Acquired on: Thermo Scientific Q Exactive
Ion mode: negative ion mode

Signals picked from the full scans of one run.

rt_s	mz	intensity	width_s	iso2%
543	105.989	6.0e5	33	-
543	210.931	1.5e5	28	-
543	202.991	1.2e5	7	-
543	236.004	1.2e5	20	-
543	129.019	2.9e5	25	-
543	118.066	1.2e5	25	-
544	119.947	5.5e5	33	-
544	92.928	4.1e5	3	-
544	121.944	1.8e5	76	-
544	119.050	1.5e5	23	-
544	306.083	1.3e5	26	-
545	115.040	4.5e5	5	-
545	165.068	3.2e5	25	-
545	200.048	1.6e5	18	-
545	351.132	1.8e5	18	-
545	329.151	1.5e5	17	-
545	226.012	2.0e5	29	-
546	92.928	3.7e5	4	-
546	119.035	9.2e5	30	-
546	101.024	5.3e5	5	-
546	247.078	1.4e5	19	-
546	259.129	1.2e5	6	-
547	260.059	3.6e5	27	-
547	140.963	1.2e5	5	-
547	130.133	5.3e5	4	-
547	302.106	4.5e5	20	-
547	164.136	5.2e5	4	-
547	222.030	3.2e5	29	-
547	218.203	1.3e5	3	-
547	205.050	1.1e5	28	-
548	115.040	4.3e5	2	-
548	218.001	2.4e5	4	-
548	72.009	1.1e5	3	-
549	73.029	4.5e5	2	-
550	115.040	3.9e5	4	-
550	218.206	2.7e5	7	-
550	122.033	2.0e5	366	-
550	284.096	1.2e5	19	-
550	249.049	1.1e5	19	-
550	164.003	6.2e5	2	-
550	73.029	4.6e5	1	-
550	88.040	2.3e5	7	-
550	217.998	2.1e5	2	-
551	83.025	4.5e5	7	-
551	116.035	2.0e5	4	-
552	164.006	6.3e5	4	-
552	255.118	1.7e5	7	-
552	182.929	1.1e5	23	-
552	73.029	4.3e5	2	-
552	249.098	3.2e5	8	-
552	271.047	2.6e5	11	-
552	164.139	7.0e5	9	-
552	92.928	3.7e5	17	-
553	130.038	4.9e5	2	-
553	161.065	3.0e5	7	-
553	74.024	2.8e5	6	-
553	144.045	1.8e5	41	-
554	152.996	2.1e5	7	-
554	317.148	1.9e5	22	-
554	141.070	1.3e5	9	-
554	209.949	4.5e5	23	-
554	100.004	1.3e5	95	-
555	137.035	8.6e5	7	-
555	260.023	1.8e5	7	-
555	232.068	1.2e5	27	-
555	93.046	5.0e5	7	-
555	73.029	4.0e5	7	-
555	235.082	1.2e5	6	-
556	167.013	2.7e5	7	-
556	112.985	1.6e5	87	-
557	101.061	2.8e5	5	-
557	200.023	2.3e5	24	-
557	325.088	1.5e5	24	-
558	106.041	1.2e5	2	-
558	130.051	8.2e5	6	-
558	74.024	3.8e5	5	-
558	180.981	1.7e5	7	-
558	196.025	1.3e5	25	-
559	215.103	3.2e5	8	-
559	139.984	1.2e5	17	-
559	141.070	1.2e5	4	-
560	73.029	4.0e5	3	-
560	138.019	4.6e5	26	-
560	74.024	3.4e5	2	-
560	164.004	3.7e5	3	-
560	165.022	1.5e5	14	-
560	166.051	1.3e5	22	-
561	583.202	5.3e5	13	-
561	173.008	1.5e5	26	-
561	587.215	1.4e5	10	-
561	115.040	4.4e5	38	-
561	196.994	1.7e5	20	-
561	95.025	1.2e5	101	-
562	278.000	2.2e5	12	-
562	350.084	2.1e5	6	-
562	250.981	1.5e5	24	-
562	121.014	1.3e5	13	-
562	140.963	1.2e5	6	-
562	588.218	8.4e5	14	-
562	188.046	3.6e5	13	-
562	168.066	3.3e5	23	-
562	124.984	2.6e5	24	-
563	85.999	5.8e5	17	-
563	134.047	5.3e5	171	-
563	224.165	4.8e5	22	-
563	585.208	2.6e5	15	-
563	172.957	2.6e5	23	-
563	175.001	2.0e5	25	-
563	111.008	1.2e5	22	-
563	338.164	1.1e5	10	-
563	300.167	1.1e5	13	-
563	272.099	3.9e5	14	-
563	164.139	3.1e5	3	-
563	235.953	2.6e5	27	-
563	286.088	1.9e5	11	-
563	87.020	1.9e5	12	-
563	215.014	1.5e5	12	-
563	141.071	1.3e5	8	-
563	83.025	5.3e5	17	-
563	267.090	1.4e5	16	-
563	143.991	1.1e5	10	-
564	250.111	9.1e5	11	-
564	173.004	4.5e5	27	-
564	217.003	3.5e5	31	-
564	215.065	2.8e5	10	-
564	120.016	1.6e5	19	-
564	202.025	3.3e5	26	-
564	101.061	2.7e5	8	-
564	343.172	1.7e5	7	-
564	154.947	1.5e5	24	-
564	102.019	2.3e5	4	-
564	336.148	1.6e5	10	-
564	150.055	1.6e5	30	-
564	321.130	1.2e5	10	-
564	175.018	1.1e5	8	-
565	77.015	1.5e5	12	-
565	71.013	1.3e5	39	-
565	191.019	2.5e5	32	-
565	190.036	1.9e5	18	-
565	322.114	1.2e5	14	-
566	102.019	2.8e5	4	-
566	145.025	2.4e5	6	-
567	322.068	3.9e5	9	-
567	224.067	1.2e5	9	-
567	196.061	6.0e5	8	-
567	185.022	5.4e5	6	-
567	344.098	4.1e5	7	-
567	126.019	3.3e5	8	-
567	199.055	2.8e5	10	-
567	259.119	1.8e5	7	-
567	313.086	1.6e5	7	-
567	286.141	1.5e5	7	-
567	177.040	1.4e5	6	-
567	206.030	1.3e5	6	-
567	114.019	1.1e5	20	-
567	173.081	4.0e5	7	-
567	158.020	3.7e5	7	-
567	88.004	3.0e5	9	-
567	203.103	1.9e5	6	-
567	173.056	1.8e5	7	-
567	103.003	1.8e5	17	-
567	217.083	1.7e5	6	-
567	244.130	1.2e5	7	-
568	294.094	1.8e5	7	-
568	227.086	1.3e5	7	-
568	144.030	8.6e5	9	-
568	119.035	5.4e5	3	-
568	147.045	5.3e5	3	-
568	173.093	4.5e5	8	-
568	317.048	2.9e5	7	-
568	298.160	1.3e5	7	-
568	238.089	1.2e5	5	-
568	261.028	5.1e5	6	-
568	196.072	4.7e5	7	-
568	175.024	3.0e5	9	-
568	99.045	2.9e5	6	-
568	139.051	1.7e5	6	-
568	145.050	1.7e5	6	-
568	206.049	1.5e5	6	-
568	131.035	1.2e5	11	-
568	675.095	1.1e5	5	-
569	350.109	7.2e5	7	-
569	221.066	4.8e5	7	-
569	306.040	3.6e5	6	-
569	158.939	2.2e5	9	-
569	74.024	2.2e5	1	-
569	259.073	1.7e5	7	-
569	108.029	1.6e5	8	-
569	475.189	1.3e5	5	-
569	436.969	1.1e5	4	-
569	230.114	1.1e5	6	-
569	99.926	1.5e5	12	-
569	497.171	1.3e5	6	-
569	575.142	1.2e5	5	-
569	181.028	3.1e5	7	-
569	295.050	2.8e5	9	-
569	105.019	2.8e5	8	-
569	250.067	1.9e5	7	-
569	319.094	1.3e5	6	-
569	203.067	1.2e5	5	-
